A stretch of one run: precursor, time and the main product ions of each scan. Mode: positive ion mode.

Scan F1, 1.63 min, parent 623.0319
BEGIN PEAKS
125.991 = 0.131
269.936 = 0.116
289.945 = 0.182
290.929 = 0.147
311.946 = 0.120
331.954 = 0.249
333.948 = 0.130
351.960 = 0.223
393.970 = 0.435
413.978 = 0.178
415.973 = 0.191
455.989 = 0.300
475.998 = 0.368
477.989 = 0.466
540.007 = 0.759
541.011 = 0.146
558.016 = 0.309
623.031 = 1.000
END PEAKS

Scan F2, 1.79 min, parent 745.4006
BEGIN PEAKS
86.060 = 0.035
105.102 = 0.035
113.071 = 0.018
131.081 = 0.037
218.113 = 0.017
227.069 = 0.018
247.176 = 0.055
263.172 = 0.041
334.208 = 0.067
350.204 = 0.065
377.130 = 0.023
465.232 = 0.061
481.224 = 0.037
649.307 = 0.029
735.392 = 0.043
737.404 = 1.000
738.406 = 0.360
739.410 = 0.090
END PEAKS

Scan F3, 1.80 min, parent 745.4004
BEGIN PEAKS
86.060 = 0.046
89.108 = 0.021
105.102 = 0.047
131.082 = 0.030
247.176 = 0.063
263.171 = 0.035
273.181 = 0.020
334.207 = 0.069
350.202 = 0.044
359.122 = 0.019
404.202 = 0.018
465.232 = 0.056
481.225 = 0.042
649.302 = 0.025
735.390 = 0.036
737.403 = 1.000
738.405 = 0.369
739.408 = 0.091
END PEAKS

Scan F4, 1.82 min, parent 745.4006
BEGIN PEAKS
86.060 = 0.032
105.102 = 0.042
114.055 = 0.015
131.083 = 0.026
247.177 = 0.045
263.171 = 0.040
273.182 = 0.021
334.209 = 0.062
350.205 = 0.031
377.130 = 0.017
465.230 = 0.055
481.226 = 0.051
649.305 = 0.030
719.388 = 0.016
735.387 = 0.034
737.403 = 1.000
738.407 = 0.347
739.408 = 0.075
END PEAKS

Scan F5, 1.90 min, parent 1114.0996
BEGIN PEAKS
737.403 = 1.000
738.406 = 0.336
739.411 = 0.083
740.411 = 0.018
753.398 = 0.233
754.402 = 0.092
755.404 = 0.017
END PEAKS

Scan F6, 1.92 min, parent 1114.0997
BEGIN PEAKS
737.403 = 1.000
738.406 = 0.345
739.409 = 0.083
740.414 = 0.017
753.399 = 0.244
754.402 = 0.088
755.404 = 0.020
END PEAKS

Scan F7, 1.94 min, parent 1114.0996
BEGIN PEAKS
737.403 = 1.000
738.406 = 0.355
739.409 = 0.085
740.414 = 0.023
753.398 = 0.244
754.402 = 0.080
755.406 = 0.022
END PEAKS

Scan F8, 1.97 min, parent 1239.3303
BEGIN PEAKS
737.404 = 1.000
738.407 = 0.386
739.408 = 0.072
753.398 = 0.379
754.403 = 0.124
755.404 = 0.042
END PEAKS

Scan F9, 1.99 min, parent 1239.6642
BEGIN PEAKS
737.404 = 1.000
738.405 = 0.368
739.410 = 0.088
753.398 = 0.365
754.402 = 0.113
755.403 = 0.037
END PEAKS

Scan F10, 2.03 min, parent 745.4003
BEGIN PEAKS
86.060 = 0.019
105.102 = 0.036
114.055 = 0.018
131.081 = 0.025
247.177 = 0.051
263.172 = 0.051
334.210 = 0.072
350.204 = 0.043
359.121 = 0.024
377.132 = 0.019
465.231 = 0.053
481.226 = 0.050
649.305 = 0.037
735.385 = 0.031
737.403 = 1.000
738.406 = 0.383
739.408 = 0.090
740.410 = 0.018
END PEAKS

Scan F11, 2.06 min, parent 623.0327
BEGIN PEAKS
125.991 = 0.120
267.940 = 0.127
269.938 = 0.141
289.943 = 0.151
290.929 = 0.115
291.940 = 0.107
331.953 = 0.238
351.959 = 0.166
393.971 = 0.410
413.979 = 0.185
415.971 = 0.173
455.986 = 0.311
475.995 = 0.342
477.989 = 0.424
540.005 = 0.780
558.018 = 0.255
623.031 = 1.000
END PEAKS

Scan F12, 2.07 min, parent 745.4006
BEGIN PEAKS
86.060 = 0.043
88.076 = 0.021
89.108 = 0.021
105.102 = 0.043
131.082 = 0.037
247.177 = 0.048
263.172 = 0.053
273.181 = 0.030
334.209 = 0.084
350.205 = 0.061
377.131 = 0.023
465.230 = 0.066
481.227 = 0.054
649.304 = 0.028
735.386 = 0.026
737.404 = 1.000
738.406 = 0.346
739.409 = 0.086
END PEAKS

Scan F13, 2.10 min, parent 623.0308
BEGIN PEAKS
125.991 = 0.123
269.937 = 0.171
289.946 = 0.150
290.926 = 0.130
291.939 = 0.096
331.955 = 0.253
351.961 = 0.164
393.970 = 0.382
413.977 = 0.231
415.973 = 0.212
455.990 = 0.241
475.995 = 0.257
477.988 = 0.381
540.007 = 0.782
558.017 = 0.308
623.033 = 1.000
END PEAKS

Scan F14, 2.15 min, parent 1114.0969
BEGIN PEAKS
737.402 = 1.000
738.406 = 0.349
739.406 = 0.083
753.397 = 0.256
754.402 = 0.090
755.402 = 0.022
END PEAKS

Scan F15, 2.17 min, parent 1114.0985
BEGIN PEAKS
737.404 = 1.000
738.406 = 0.319
739.409 = 0.097
740.412 = 0.016
753.399 = 0.237
754.402 = 0.087
755.403 = 0.024
END PEAKS

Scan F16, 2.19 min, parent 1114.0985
BEGIN PEAKS
737.403 = 1.000
738.406 = 0.344
739.410 = 0.096
740.410 = 0.019
753.399 = 0.231
754.400 = 0.090
755.405 = 0.023
END PEAKS

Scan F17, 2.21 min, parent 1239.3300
BEGIN PEAKS
737.403 = 1.000
738.406 = 0.383
739.409 = 0.096
753.398 = 0.348
754.401 = 0.126
755.403 = 0.035
END PEAKS

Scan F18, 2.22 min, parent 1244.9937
BEGIN PEAKS
737.403 = 1.000
738.407 = 0.344
739.409 = 0.109
753.398 = 0.660
754.402 = 0.247
755.400 = 0.076
761.359 = 0.047
END PEAKS

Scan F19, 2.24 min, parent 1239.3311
BEGIN PEAKS
737.403 = 1.000
738.406 = 0.359
739.407 = 0.105
753.398 = 0.386
754.400 = 0.141
755.406 = 0.030
END PEAKS

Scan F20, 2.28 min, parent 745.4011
BEGIN PEAKS
86.060 = 0.032
89.107 = 0.019
105.102 = 0.035
131.082 = 0.018
247.177 = 0.054
263.172 = 0.042
273.183 = 0.021
334.209 = 0.050
350.203 = 0.047
465.232 = 0.053
481.225 = 0.038
649.302 = 0.035
719.390 = 0.021
735.390 = 0.025
737.404 = 1.000
738.406 = 0.398
739.408 = 0.100
740.408 = 0.021
END PEAKS

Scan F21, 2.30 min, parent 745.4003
BEGIN PEAKS
86.060 = 0.029
89.106 = 0.020
105.102 = 0.035
114.055 = 0.014
131.082 = 0.034
247.177 = 0.037
263.172 = 0.039
334.209 = 0.065
350.203 = 0.038
377.132 = 0.019
465.230 = 0.060
481.226 = 0.047
735.389 = 0.017
737.403 = 1.000
738.405 = 0.388
739.410 = 0.084
END PEAKS

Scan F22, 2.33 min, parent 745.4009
BEGIN PEAKS
86.060 = 0.025
105.102 = 0.022
247.176 = 0.057
263.173 = 0.027
334.209 = 0.061
350.205 = 0.056
465.233 = 0.039
481.223 = 0.033
649.305 = 0.030
737.402 = 1.000
738.406 = 0.369
739.409 = 0.073
END PEAKS

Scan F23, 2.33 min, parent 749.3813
BEGIN PEAKS
86.060 = 0.041
89.107 = 0.030
105.103 = 0.038
247.175 = 0.093
263.170 = 0.046
334.209 = 0.069
350.204 = 0.053
465.230 = 0.072
737.403 = 1.000
738.407 = 0.409
739.408 = 0.110
END PEAKS

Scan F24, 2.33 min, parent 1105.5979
BEGIN PEAKS
737.403 = 1.000
738.406 = 0.356
739.409 = 0.085
740.408 = 0.012
END PEAKS

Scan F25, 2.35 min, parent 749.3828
BEGIN PEAKS
86.060 = 0.030
105.102 = 0.025
247.177 = 0.074
334.209 = 0.067
350.202 = 0.042
465.232 = 0.059
737.403 = 1.000
738.406 = 0.383
739.409 = 0.121
END PEAKS

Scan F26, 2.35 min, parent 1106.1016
BEGIN PEAKS
737.404 = 1.000
738.406 = 0.370
739.409 = 0.084
740.409 = 0.015
END PEAKS

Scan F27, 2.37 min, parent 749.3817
BEGIN PEAKS
89.106 = 0.027
247.178 = 0.065
334.210 = 0.072
350.205 = 0.035
465.230 = 0.066
649.304 = 0.040
737.403 = 1.000
738.409 = 0.400
739.408 = 0.118
END PEAKS

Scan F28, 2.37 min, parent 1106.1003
BEGIN PEAKS
737.403 = 1.000
738.406 = 0.368
739.409 = 0.087
740.412 = 0.018
END PEAKS

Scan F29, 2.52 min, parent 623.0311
BEGIN PEAKS
125.992 = 0.101
269.938 = 0.109
287.946 = 0.102
289.944 = 0.155
291.940 = 0.115
331.957 = 0.191
351.961 = 0.165
353.957 = 0.118
373.965 = 0.099
393.971 = 0.333
413.979 = 0.194
415.974 = 0.184
455.988 = 0.254
475.994 = 0.231
477.990 = 0.376
540.006 = 0.728
558.020 = 0.237
623.033 = 1.000
END PEAKS

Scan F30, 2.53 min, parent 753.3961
BEGIN PEAKS
86.060 = 0.148
88.076 = 0.080
105.102 = 0.206
113.071 = 0.057
114.055 = 0.069
131.081 = 0.114
263.174 = 0.117
350.205 = 0.069
481.225 = 0.085
737.403 = 0.069
738.406 = 0.061
753.398 = 1.000
END PEAKS

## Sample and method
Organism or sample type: Burkholderia cenocepacia
Mass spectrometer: impact II
Method: positive mode, impact II
Medium: M9 minimal medium
Genotype: hmgA mutant (pyomelanin-producing)
Strain: K56-2
Title: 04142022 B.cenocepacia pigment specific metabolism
